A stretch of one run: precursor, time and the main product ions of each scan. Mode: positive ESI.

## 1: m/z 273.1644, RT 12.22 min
135.1019   5, 144.9950   7, 160.0669   5, 231.1246   4, 232.0592   15, 273.1646   100

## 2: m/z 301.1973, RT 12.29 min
116.0474   5, 118.0706   6, 149.1198   6, 159.1177   6, 215.1217   5, 299.2224   5, 301.1961   100

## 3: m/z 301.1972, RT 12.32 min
73.0825   7, 159.1175   6, 182.1156   5, 188.1473   4, 197.1121   5, 240.2304   8, 270.2642   4, 301.1963   100

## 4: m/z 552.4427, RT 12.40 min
288.1958   100, 289.1985   21, 550.6274   69

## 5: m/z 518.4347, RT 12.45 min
135.1161   1, 137.0565   2, 227.1650   4, 255.1205   2, 261.1610   1, 307.1512   1, 502.4048   2, 516.3018   2, 516.4021   2, 518.4359   100

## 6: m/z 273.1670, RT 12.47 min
133.0509   4, 146.0623   5, 159.0676   9, 176.0695   5, 230.1422   5, 232.0629   31, 233.0629   6, 257.1385   5, 273.1677   100

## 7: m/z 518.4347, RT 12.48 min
107.9713   2, 122.0975   2, 195.1396   1, 249.1109   1, 258.1557   2, 461.2601   1, 502.4070   4, 503.4296   1, 516.3994   4, 518.4335   100

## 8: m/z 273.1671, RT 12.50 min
104.9902   3, 128.1088   4, 131.0867   7, 150.1045   3, 159.0700   7, 185.0794   3, 212.1977   4, 232.0604   19, 233.0628   4, 273.1672   100

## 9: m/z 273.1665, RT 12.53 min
107.9678   5, 157.0593   4, 159.0722   5, 172.0782   8, 175.0621   5, 188.0701   4, 217.1009   5, 230.1376   5, 232.0606   76, 273.1660   100

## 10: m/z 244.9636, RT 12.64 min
80.9501   100, 86.0983   7, 104.9950   44, 106.0004   12, 145.1032   12, 148.0921   7, 159.0730   12, 162.0576   9, 184.1800   8, 184.8961   28

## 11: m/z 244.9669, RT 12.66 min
80.9523   100, 82.9496   23, 104.9982   44, 112.0591   6, 159.0775   7, 162.0550   7, 163.0475   7, 172.0828   4, 187.0047   7, 188.1761   5

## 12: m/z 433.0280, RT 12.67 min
104.9975   100, 187.0049   89, 269.0128   20

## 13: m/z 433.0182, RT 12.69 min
104.9952   100, 187.0008   86, 269.0073   18

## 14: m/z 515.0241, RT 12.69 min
104.9953   52, 187.0011   100, 188.0051   5, 269.0074   48

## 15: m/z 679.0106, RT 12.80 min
104.9912   11, 186.9936   49, 268.9963   100, 269.9995   5, 351.0003   7, 433.0026   12

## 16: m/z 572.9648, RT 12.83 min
80.9479   8, 104.9908   45, 162.0476   13, 164.0285   20, 186.9939   100, 228.9811   8, 244.9535   52, 246.9512   18, 268.9966   79, 331.0152   6

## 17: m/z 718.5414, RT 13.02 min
184.0737   38, 575.4984   8, 576.5039   11, 577.5200   100, 578.5229   53, 579.5343   11

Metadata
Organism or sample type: Pseudomonas aeruginosa
Acquired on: impact
Setting: static 24-well plate, 37 C
Porcine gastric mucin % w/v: 1
Medium: ASMDM artificial sputum medium
Time: 72 h
Strain: PAO1
Dataset: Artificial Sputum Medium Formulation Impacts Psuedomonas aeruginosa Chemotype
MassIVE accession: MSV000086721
